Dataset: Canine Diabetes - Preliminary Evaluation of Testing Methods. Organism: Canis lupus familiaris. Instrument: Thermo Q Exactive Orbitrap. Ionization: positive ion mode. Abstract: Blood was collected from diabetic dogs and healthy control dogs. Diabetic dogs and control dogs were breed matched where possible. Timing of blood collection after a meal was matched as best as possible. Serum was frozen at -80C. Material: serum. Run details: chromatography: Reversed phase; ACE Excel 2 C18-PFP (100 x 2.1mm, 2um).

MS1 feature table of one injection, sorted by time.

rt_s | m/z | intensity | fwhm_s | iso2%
41 | 696.610 | 1.7e5 | 1 | -
41 | 604.699 | 1.7e5 | 1 | -
41 | 282.823 | 1.4e6 | 2 | -
41 | 280.826 | 1.4e6 | 2 | -
41 | 348.813 | 1.0e6 | 2 | -
41 | 350.810 | 9.4e5 | 2 | -
41 | 292.851 | 9.3e5 | 2 | -
41 | 358.842 | 9.3e5 | 2 | -
41 | 408.768 | 8.3e5 | 2 | -
41 | 122.924 | 7.5e5 | 2 | -
41 | 360.839 | 6.3e5 | 2 | -
41 | 338.784 | 6.1e5 | 2 | -
41 | 416.800 | 6.0e5 | 2 | -
41 | 418.797 | 5.9e5 | 2 | -
41 | 584.731 | 4.9e5 | 2 | -
41 | 398.740 | 4.8e5 | 2 | -
41 | 476.756 | 3.9e5 | 2 | -
41 | 444.718 | 3.5e5 | 2 | -
41 | 770.632 | 3.0e5 | 2 | -
41 | 762.601 | 2.8e5 | 1 | -
41 | 478.753 | 2.6e5 | 1 | -
41 | 544.743 | 2.4e5 | 2 | -
41 | 570.664 | 2.4e5 | 2 | -
41 | 484.788 | 2.4e5 | 2 | -
41 | 592.673 | 2.3e5 | 1 | -
41 | 660.659 | 2.2e5 | 1 | -
41 | 602.701 | 2.2e5 | 2 | -
41 | 532.717 | 2.0e5 | 1 | -
41 | 720.613 | 1.9e5 | 1 | -
41 | 752.570 | 1.8e5 | 1 | -
41 | 290.854 | 1.3e6 | 2 | -
41 | 114.893 | 7.6e5 | 2 | -
41 | 164.909 | 6.6e5 | 2 | -
41 | 226.862 | 6.5e5 | 2 | -
41 | 268.027 | 5.8e5 | 1 | -
41 | 248.870 | 4.4e5 | 2 | -
41 | 336.014 | 3.8e5 | 1 | -
41 | 238.841 | 3.5e5 | 1 | -
41 | 534.715 | 3.2e5 | 2 | -
41 | 240.838 | 2.7e5 | 1 | -
